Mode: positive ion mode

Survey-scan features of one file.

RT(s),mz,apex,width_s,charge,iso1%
460,286.921,2.2e5,19,-,-
460,163.060,2.1e5,41,-,-
460,293.855,2.1e5,57,-,-
460,212.939,1.9e5,22,-,-
460,325.113,1.8e5,28,-,-
463,264.933,1.1e6,22,-,-
463,397.191,7.9e5,28,-,-
463,180.990,4.1e5,25,-,-
463,211.004,2.6e5,19,-,-
463,235.180,2.3e5,28,-,-
463,113.964,1.9e5,25,-,-
466,145.359,1.2e6,13,-,-
466,360.061,8.7e5,16,-,-
466,145.359,5.1e5,38,-,-
466,276.897,2.2e5,69,-,-
466,427.378,2.1e5,22,-,-
466,275.970,2.0e5,19,-,-
466,173.030,1.9e5,16,-,-
469,202.951,2.5e5,22,-,-
469,139.988,1.9e5,31,-,-
469,176.972,1.9e5,22,-,-
473,201.976,5.5e5,25,-,-
473,184.961,5.5e5,44,-,-
473,449.814,5.1e5,31,-,-
473,301.888,4.9e5,28,-,-
473,154.990,4.6e5,47,-,-
473,440.285,3.7e5,31,-,-
473,181.988,3.3e5,16,-,-
473,283.263,3.0e5,19,-,-
473,287.882,2.1e5,28,-,-
476,264.934,1.1e6,16,-,-
476,258.886,5.8e5,44,-,-
476,169.977,5.7e5,110,-,-
476,234.943,4.1e5,13,-,-
476,255.232,4.0e5,35,-,-
476,200.988,3.8e5,16,-,-
476,332.978,3.8e5,16,-,-
476,320.874,3.3e5,35,-,-
476,118.470,3.3e5,35,-,-
476,302.896,2.7e5,38,-,-
476,279.909,2.5e5,44,-,-
476,269.247,2.4e5,31,-,-
476,384.869,2.4e5,28,-,-
476,156.990,2.3e5,31,-,-
476,228.967,2.0e5,28,-,-
476,100.655,1.9e5,35,-,-
476,213.983,1.9e5,28,-,-
479,223.988,1.3e6,13,-,-
479,266.244,1.2e6,16,-,-
479,254.949,1.2e6,19,-,-
479,316.914,7.0e5,19,-,-
479,195.993,6.6e5,41,-,-
479,266.938,6.1e5,13,-,-
479,306.892,6.0e5,31,-,-
479,331.029,5.0e5,16,-,-
479,158.003,4.0e5,57,-,-
479,314.916,3.6e5,25,-,-
479,466.249,3.6e5,35,-,-
479,209.660,3.1e5,57,-,-
479,154.990,2.7e5,76,-,-
479,369.160,2.4e5,16,-,-
479,139.774,2.1e5,31,-,-
479,249.970,2.0e5,28,-,-
479,344.228,2.0e5,13,-,-
482,224.012,9.9e5,44,-,-
482,300.202,4.7e5,41,-,-
482,229.987,2.6e5,41,-,-
485,145.357,7.4e5,13,-,-
485,171.993,2.7e5,31,-,-
488,103.843,3.9e5,19,-,-
491,194.527,2.2e5,13,-,-
495,440.000,4.2e5,16,-,-
498,279.064,8.6e5,31,-,-
498,237.938,3.5e5,19,-,-
501,228.986,1.0e6,13,-,-
501,304.175,5.6e5,25,-,-
501,331.029,5.0e5,13,-,-
501,184.985,4.9e5,31,-,-
501,382.869,2.8e5,19,-,-
501,181.014,2.4e5,38,-,-
501,203.971,2.3e5,13,-,-
501,200.972,2.2e5,16,-,-
501,215.982,2.0e5,16,-,-
504,277.965,1.3e6,16,-,-
504,391.284,9.1e5,25,1,27
504,438.218,8.5e5,47,-,-
504,286.881,6.6e5,16,-,-
504,228.007,4.5e5,13,-,-
504,258.886,4.4e5,19,-,-
504,320.874,3.8e5,13,-,-
504,314.916,3.1e5,16,-,-
504,200.988,2.7e5,19,-,-
504,461.363,2.6e5,13,-,-
504,232.980,2.2e5,13,-,-
507,428.116,1.1e6,13,-,-
507,266.244,9.7e5,16,-,-
507,224.012,8.2e5,13,-,-
507,316.914,6.6e5,28,-,-
507,167.013,5.5e5,16,-,-
507,184.961,4.5e5,28,-,-
